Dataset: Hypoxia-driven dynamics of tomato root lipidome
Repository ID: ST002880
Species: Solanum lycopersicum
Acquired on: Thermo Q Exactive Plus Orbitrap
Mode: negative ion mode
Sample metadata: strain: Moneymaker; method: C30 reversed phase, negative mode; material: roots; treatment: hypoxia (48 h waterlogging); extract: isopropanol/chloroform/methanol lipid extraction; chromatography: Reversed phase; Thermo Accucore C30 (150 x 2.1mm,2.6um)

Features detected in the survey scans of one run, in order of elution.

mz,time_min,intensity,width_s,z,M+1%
417.8761,10.00,7.0e4,16,-,-
116.9315,10.00,6.8e4,35,-,-
333.8562,10.00,5.8e4,18,-,-
818.5557,10.00,5.5e4,6,-,-
118.9229,10.03,5.6e5,16,-,-
550.3882,10.03,2.7e5,15,-,-
199.8505,10.03,2.6e5,18,-,-
112.9803,10.03,1.5e5,58,-,-
162.8925,10.03,1.5e5,18,-,-
115.9152,10.03,1.4e5,19,-,-
160.8917,10.03,1.1e5,17,-,-
332.8268,10.03,9.9e4,13,-,-
119.9230,10.03,6.9e4,13,-,-
577.4147,10.03,6.5e4,6,-,-
590.4467,10.03,5.4e4,11,-,-
633.4377,10.05,1.6e5,10,1,44
173.9254,10.08,2.2e5,74,-,-
551.1990,10.11,8.9e4,10,-,-
437.2059,10.11,6.4e4,18,-,-
638.4408,10.14,3.0e5,14,1,38
130.9277,10.14,1.2e5,8,-,-
551.3915,10.14,8.2e4,14,-,-
708.4617,10.15,5.2e5,16,1,42
146.9224,10.15,3.1e5,66,-,-
815.4721,10.15,8.1e4,15,1,43
669.4956,10.18,8.4e4,7,1,31
730.5116,10.18,6.9e4,16,1,53
112.9809,10.20,1.4e5,47,-,-
839.4986,10.22,3.2e5,16,1,56
199.1697,10.22,9.2e4,7,-,-
575.4279,10.22,5.2e4,11,-,-
971.4596,10.22,5.2e4,13,1,78
697.4902,10.25,4.0e5,13,1,37
216.8534,10.25,3.5e5,7,-,-
512.4320,10.25,9.6e4,13,1,28
112.9978,10.25,7.8e4,28,-,-
548.4093,10.25,6.7e4,13,-,-
710.4681,10.25,5.5e4,16,-,-
817.4879,10.27,3.0e5,11,1,35
227.2006,10.27,1.1e5,11,-,-
670.4212,10.27,7.1e4,9,-,-
217.8535,10.27,6.6e4,7,-,-
109.0664,10.30,1.7e5,14,-,-
109.1779,10.30,9.4e4,12,-,-
728.5325,10.30,8.3e4,8,1,39
691.4350,10.33,4.9e5,33,1,43
608.3938,10.33,1.2e5,13,1,39
621.4376,10.41,4.2e5,15,1,37
222.8779,10.41,3.3e5,32,-,-
134.8934,10.41,3.1e5,11,-,-
192.8898,10.41,5.8e4,18,-,-
216.8792,10.43,1.9e5,51,-,-
780.4827,10.43,7.6e4,10,1,67
112.9449,10.46,1.3e5,14,-,-
217.8535,10.46,1.2e5,10,-,-
806.4984,10.46,8.9e4,15,1,39
115.9159,10.46,6.9e4,13,-,-
784.5138,10.49,8.5e4,29,-,-
228.9055,10.49,7.6e4,13,-,-
545.3573,10.49,5.2e4,10,-,-
791.4955,10.51,9.6e4,13,-,-
574.4512,10.57,3.8e5,8,1,33
810.5297,10.57,2.3e5,14,1,49
712.4926,10.57,1.1e5,10,1,45
193.9307,10.57,5.3e4,21,-,-
591.4305,10.59,4.8e5,10,1,35
595.3985,10.59,8.6e4,10,-,-
629.1269,10.59,6.5e4,40,-,-
597.1890,10.62,1.6e5,43,1,52
401.3273,10.62,9.9e4,10,-,-
437.2059,10.62,9.2e4,43,1,26
469.3146,10.62,6.9e4,8,-,-
643.1790,10.65,2.3e5,45,1,50
789.5163,10.65,1.2e5,13,1,57
843.5035,10.65,8.1e4,8,1,36
111.0075,10.65,7.4e4,148,-,-
816.5398,10.65,7.3e4,29,1,53
158.9107,10.65,7.1e4,10,-,-
144.9164,10.65,5.7e4,21,-,-
711.5061,10.67,6.3e4,13,-,-
772.5123,10.70,4.6e5,18,1,48
639.4037,10.70,1.3e5,21,1,44
112.9977,10.70,7.5e4,35,-,-
117.9178,10.73,4.8e5,14,-,-
112.9802,10.73,1.7e5,31,-,-
729.4712,10.73,1.6e5,8,1,41
159.8929,10.73,1.0e5,37,-,-
127.0388,10.73,9.8e4,47,-,-
134.9265,10.73,6.6e4,48,-,-
144.9162,10.73,5.7e4,22,-,-
158.8922,10.73,5.2e4,56,-,-
134.8934,10.76,5.5e5,14,-,-
226.9782,10.76,2.9e5,34,-,-
102.9306,10.76,1.5e5,43,-,-
805.4875,10.76,1.4e5,8,1,46
115.9150,10.76,1.1e5,26,-,-
257.9086,10.76,9.6e4,34,-,-
340.8596,10.76,9.0e4,35,-,-
754.4676,10.76,7.6e4,11,-,-
144.9587,10.76,7.0e4,45,-,-
178.9769,10.76,6.4e4,43,-,-
101.9323,10.78,5.9e5,48,-,-
259.9008,10.78,4.4e5,11,-,-
764.4878,10.78,3.9e5,13,1,44
199.8505,10.78,3.5e5,16,-,-
130.9278,10.78,3.0e5,48,-,-
303.8986,10.78,2.8e5,32,1,23
201.8584,10.78,2.6e5,10,-,-
160.9174,10.78,2.2e5,35,-,-
134.9206,10.78,1.8e5,58,-,-
213.9103,10.78,1.7e5,47,-,-
136.8905,10.78,1.7e5,51,-,-
256.9063,10.78,1.6e5,13,-,-
112.9456,10.78,1.6e5,11,-,-
336.8559,10.78,1.3e5,34,-,-
115.8785,10.78,1.3e5,24,-,-
217.8535,10.78,1.3e5,6,-,-
146.9266,10.78,1.2e5,48,-,-
158.9813,10.78,1.2e5,34,-,-
115.9228,10.78,1.1e5,21,-,-
198.8637,10.78,1.0e5,10,-,-
260.8992,10.78,9.9e4,11,-,-
158.9088,10.78,8.8e4,32,-,-
144.9283,10.78,8.3e4,42,-,-
146.9379,10.78,8.1e4,59,-,-
135.8936,10.78,7.6e4,16,-,-
115.9406,10.78,7.4e4,27,-,-
333.8562,10.78,7.1e4,16,-,-
116.8858,10.78,7.0e4,32,-,-
274.8960,10.78,6.9e4,11,-,-
116.9315,10.78,6.9e4,45,-,-
144.8653,10.78,6.8e4,34,-,-
583.1367,10.78,6.1e4,32,-,-
202.8567,10.78,6.1e4,13,-,-
559.4040,10.78,5.9e4,10,-,-
116.9306,10.78,5.7e4,37,-,-
244.8486,10.78,5.6e4,8,-,-
242.9057,10.78,5.6e4,10,-,-
160.9345,10.81,1.5e5,40,-,-
128.9273,10.81,1.1e5,56,-,-
417.8758,10.81,7.7e4,14,-,-
157.9000,10.81,7.5e4,50,-,-
842.5553,10.81,7.2e4,13,1,57
115.9248,10.81,5.3e4,48,-,-
561.4195,10.83,7.6e4,10,-,-
119.9230,10.83,6.9e4,39,-,-
206.8828,10.83,6.6e4,35,-,-
618.4777,10.86,3.3e5,16,1,35
115.8797,10.86,8.7e4,19,-,-
183.8971,10.86,5.2e4,42,-,-
824.5452,10.89,1.5e5,14,1,64
332.8267,10.89,1.1e5,26,-,-
778.5030,10.89,9.5e4,10,1,74
131.0338,10.92,5.6e5,6,-,-
117.0180,10.92,4.8e5,6,-,-
342.8552,10.92,3.0e5,39,-,-
112.9809,10.92,1.5e5,24,-,-
158.9898,10.92,5.5e4,38,-,-
112.9448,10.94,1.6e5,19,-,-
551.1992,10.94,9.4e4,45,1,38
708.4616,11.00,3.2e5,16,1,43
722.4773,11.00,2.4e5,13,1,42
145.9256,11.00,1.3e5,48,-,-
118.9315,11.00,1.0e5,56,-,-
752.5243,11.00,1.0e5,18,1,68
793.5117,11.00,7.1e4,14,-,-
115.9594,11.02,1.1e5,13,-,-
115.9160,11.02,1.1e5,16,-,-
158.9690,11.02,9.9e4,13,-,-
159.0389,11.02,9.4e4,16,-,-
210.9160,11.02,8.6e4,51,-,-
640.4261,11.02,5.2e4,11,-,-
113.0230,11.05,2.6e5,14,-,-
772.5141,11.05,2.4e5,14,1,44
158.9676,11.05,1.2e5,13,-,-
115.9155,11.05,1.2e5,34,-,-
957.5793,11.05,8.5e4,13,1,68
144.9167,11.05,6.6e4,22,-,-
144.9796,11.05,5.9e4,42,-,-
717.4719,11.08,1.4e5,14,1,39
696.4612,11.08,9.2e4,22,1,34
564.4037,11.08,9.1e4,14,1,49
334.8550,11.08,7.0e4,47,-,-
116.8868,11.08,5.6e4,13,-,-
684.4596,11.10,3.8e5,18,1,44
744.5272,11.10,1.9e5,16,1,48
112.9459,11.10,1.4e5,18,-,-
456.2189,11.10,1.2e5,11,1,31
101.9227,11.10,1.1e5,50,-,-
113.0238,11.10,1.1e5,13,-,-
526.4479,11.10,1.0e5,13,-,-
115.8795,11.10,9.8e4,11,-,-
411.2211,11.10,8.1e4,10,-,-
115.9605,11.10,8.1e4,14,-,-
176.9124,11.10,7.3e4,24,-,-
116.9238,11.10,6.5e4,18,-,-
159.9818,11.10,5.7e4,43,-,-
118.9352,11.13,1.4e5,48,-,-
667.4351,11.13,1.4e5,18,1,42
343.8526,11.13,7.3e4,43,-,-
330.8572,11.13,6.9e4,14,-,-
594.4354,11.13,6.5e4,13,-,-
527.4524,11.13,6.0e4,6,-,-
815.4989,11.16,5.4e5,16,1,49
920.5958,11.16,4.2e5,14,1,53
841.5140,11.16,3.1e5,15,1,42
794.4974,11.16,1.1e5,10,-,-
784.5141,11.18,5.3e5,13,1,40
146.9224,11.18,3.1e5,63,-,-
725.5219,11.18,6.4e4,11,-,-
776.5537,11.21,2.9e5,17,1,42
819.5024,11.21,2.0e5,6,1,53
741.4715,11.24,6.2e4,14,-,-
973.4749,11.26,9.4e4,16,-,-
787.5330,11.33,4.9e5,15,1,28
887.5143,11.35,2.2e5,13,-,-
974.4749,11.35,6.0e4,13,1,49
972.4769,11.35,5.2e4,16,-,-
888.5173,11.40,1.1e5,14,-,-
165.0399,11.40,6.1e4,8,-,-
814.5161,11.40,5.6e4,14,-,-
710.4772,11.41,3.8e5,22,1,39
313.0787,11.41,6.3e4,9,-,-
877.2162,11.43,5.3e5,9,1,80
239.0595,11.43,1.6e5,8,-,-
933.5044,11.45,2.4e5,8,1,70
117.9350,11.48,5.4e5,8,-,-
575.4354,11.48,1.5e5,15,1,40
739.4563,11.50,1.7e5,16,1,46
684.4617,11.50,1.3e5,8,1,36
655.4349,11.53,1.1e5,20,1,40
112.9801,11.56,1.8e5,21,-,-
112.9809,11.56,1.5e5,11,-,-
756.4826,11.58,5.9e5,10,1,43
258.9009,11.58,5.8e5,11,-,-
113.0231,11.58,2.4e5,11,-,-
782.4983,11.58,2.1e5,10,1,47
259.9007,11.58,1.4e5,11,-,-
303.8986,11.58,1.1e5,11,1,25
112.9978,11.58,7.3e4,23,-,-
213.9103,11.58,7.1e4,19,-,-
340.8598,11.58,5.6e4,13,-,-
336.8557,11.58,5.2e4,10,-,-
696.4613,11.61,3.5e5,13,1,40
200.8583,11.61,2.8e5,11,-,-
226.9782,11.61,1.5e5,11,-,-
342.8551,11.61,1.3e5,13,-,-
199.8505,11.61,1.2e5,11,-,-
341.8574,11.61,1.1e5,11,-,-
160.9345,11.61,9.1e4,11,-,-
201.8584,11.61,8.4e4,10,-,-
256.9063,11.61,6.1e4,11,-,-
407.1688,11.61,5.5e4,13,-,-
819.5009,11.64,3.3e5,10,1,50
643.1788,11.64,2.0e5,15,1,39
597.1891,11.64,1.1e5,18,1,54
600.4673,11.64,5.9e4,14,1,51
112.9900,11.64,5.8e4,25,-,-
113.0243,11.64,5.8e4,18,-,-
798.5296,11.67,3.2e5,18,1,56
812.5454,11.67,2.5e5,16,1,47
714.5087,11.67,2.1e5,18,1,53
740.5252,11.67,1.3e5,16,1,49
765.5165,11.67,1.3e5,14,1,52
159.0408,11.67,6.8e4,10,-,-
115.9607,11.67,6.2e4,15,-,-
561.4197,11.72,2.1e5,16,1,41
885.4225,11.72,1.2e5,16,-,-
117.9350,11.75,5.8e5,9,-,-
588.4671,11.75,9.9e4,16,-,-
146.9225,11.77,3.0e5,21,-,-
791.5319,11.77,1.5e5,16,1,46
818.5561,11.77,6.4e4,17,1,46
886.4232,11.80,7.3e4,17,1,45
836.4181,11.83,1.0e5,13,1,65
884.4225,11.83,6.2e4,14,-,-
737.5647,11.83,5.5e4,12,-,-
737.4277,11.83,5.4e4,13,-,-
774.5296,11.90,5.9e5,11,-,-
731.4868,11.90,1.5e5,31,1,55
112.9804,11.90,1.0e5,27,-,-
479.3744,11.90,5.8e4,9,-,-
766.5028,11.93,4.8e5,13,1,49
769.5031,11.93,4.1e5,11,1,48
383.2594,11.93,2.8e5,39,1,31
829.5135,11.93,1.1e5,14,1,67
843.4126,11.93,7.9e4,12,1,47
112.9978,11.93,7.0e4,14,-,-
117.9178,11.95,3.9e5,10,-,-
740.4872,11.95,1.6e5,10,1,56
115.9150,11.95,1.1e5,46,-,-
859.4713,11.98,1.6e5,16,-,-
158.9675,11.98,1.4e5,17,-,-
127.0388,12.01,1.2e5,78,-,-
483.1958,12.01,8.9e4,20,-,-
294.1795,12.01,7.9e4,46,-,-
830.4736,12.01,5.5e4,16,-,-
838.5611,12.04,5.1e5,11,1,51
101.9323,12.04,5.1e5,59,-,-
780.5175,12.04,1.6e5,13,1,38
117.9237,12.04,1.4e5,36,-,-
754.5032,12.04,8.1e4,11,-,-
116.9238,12.04,5.3e4,11,-,-
158.9113,12.06,7.7e4,10,-,-
674.4770,12.06,7.1e4,12,1,37
115.8800,12.06,6.4e4,16,-,-
815.4606,12.09,1.0e5,16,1,69
812.4614,12.09,9.7e4,19,-,-
748.5141,12.11,4.1e5,16,1,42
775.5330,12.11,3.7e5,20,1,43
858.4681,12.11,3.1e5,16,-,-
870.5261,12.11,1.8e5,16,1,78
159.0389,12.11,1.1e5,23,-,-
860.4704,12.11,9.7e4,19,1,47
642.4773,12.11,6.6e4,12,-,-
759.2145,12.11,5.2e4,12,-,-
134.8934,12.13,4.2e5,51,-,-
112.9977,12.13,9.0e4,12,-,-
135.8936,12.13,6.1e4,36,-,-
116.9310,12.13,5.7e4,35,-,-
158.9800,12.16,1.1e5,33,-,-
144.9587,12.16,7.9e4,32,-,-
698.4521,12.16,5.7e4,12,1,42
112.9448,12.19,1.4e5,14,-,-
711.4811,12.19,1.0e5,11,-,-
115.8784,12.19,9.6e4,24,-,-
118.9315,12.19,7.6e4,37,-,-
190.9205,12.19,5.9e4,29,-,-
142.9279,12.22,4.5e5,25,-,-
724.4929,12.22,4.2e5,11,1,48
160.9174,12.22,1.6e5,35,-,-
597.1890,12.22,1.5e5,18,1,36
437.2058,12.22,8.3e4,21,-,-
255.2328,12.22,6.8e4,14,-,-
114.9327,12.24,4.4e5,62,-,-
780.5395,12.24,1.6e5,8,-,-
112.9875,12.24,9.9e4,22,-,-
115.9405,12.24,5.9e4,41,-,-
100.9245,12.27,3.6e5,60,1,7
112.9884,12.27,1.6e5,57,-,-
115.9236,12.27,1.1e5,38,-,-
159.8929,12.27,9.4e4,22,-,-
144.9284,12.27,5.6e4,18,-,-
118.9229,12.30,5.1e5,19,-,-
145.9301,12.30,3.7e5,36,-,-
130.9278,12.30,2.6e5,43,-,-
118.9256,12.30,2.4e5,62,-,-
342.8552,12.30,2.2e5,16,-,-
259.9007,12.30,2.1e5,13,-,-
770.4984,12.30,2.0e5,13,1,41
303.8986,12.30,1.9e5,13,1,25
131.9144,12.30,1.9e5,38,1,13
103.0387,12.30,1.7e5,546,-,-
102.9306,12.30,1.2e5,36,-,-
162.8925,12.30,1.2e5,23,-,-
173.9254,12.30,1.2e5,60,-,-
101.9227,12.30,1.2e5,36,-,-
118.9351,12.30,1.1e5,36,-,-
101.9400,12.30,1.0e5,19,-,-
180.9727,12.30,9.3e4,19,-,-
156.8939,12.30,9.1e4,19,-,-
160.9901,12.30,7.8e4,35,-,-
795.5278,12.30,7.8e4,13,-,-
340.8597,12.30,7.4e4,18,-,-
188.8870,12.30,6.8e4,31,-,-
551.1991,12.30,6.8e4,24,-,-
134.9265,12.30,6.6e4,36,-,-
334.8549,12.30,6.5e4,14,-,-
198.8637,12.30,5.8e4,18,-,-
116.9679,12.30,5.4e4,40,-,-
629.1263,12.30,5.4e4,16,1,49
228.9055,12.30,5.4e4,16,-,-
200.8583,12.32,5.2e5,14,-,-
142.9279,12.32,4.4e5,11,-,-
113.0231,12.32,2.7e5,22,-,-
112.9802,12.32,1.6e5,25,-,-
112.9810,12.32,1.5e5,22,-,-
201.8584,12.32,1.4e5,13,-,-
115.9153,12.32,1.1e5,25,-,-
213.9102,12.32,1.1e5,18,-,-
160.9345,12.32,1.1e5,16,-,-
206.9722,12.32,1.0e5,24,-,-
128.9273,12.32,1.0e5,35,-,-
115.9595,12.32,9.8e4,41,-,-
115.9160,12.32,8.8e4,18,-,-
754.5395,12.32,7.3e4,10,1,45
333.8561,12.32,7.0e4,13,-,-
144.9164,12.32,5.9e4,16,-,-
193.0378,12.32,5.8e4,18,-,-
762.5054,12.32,5.8e4,11,-,-
257.9085,12.32,5.5e4,16,-,-
226.9782,12.35,2.2e5,16,-,-
199.8504,12.35,2.2e5,13,-,-
796.5123,12.35,1.6e5,13,1,53
136.8905,12.35,1.6e5,57,-,-
341.8574,12.35,1.6e5,16,-,-
256.9063,12.35,1.1e5,14,-,-
159.0405,12.35,9.9e4,29,-,-
728.5255,12.35,8.9e4,14,1,61
115.9605,12.35,8.6e4,18,-,-
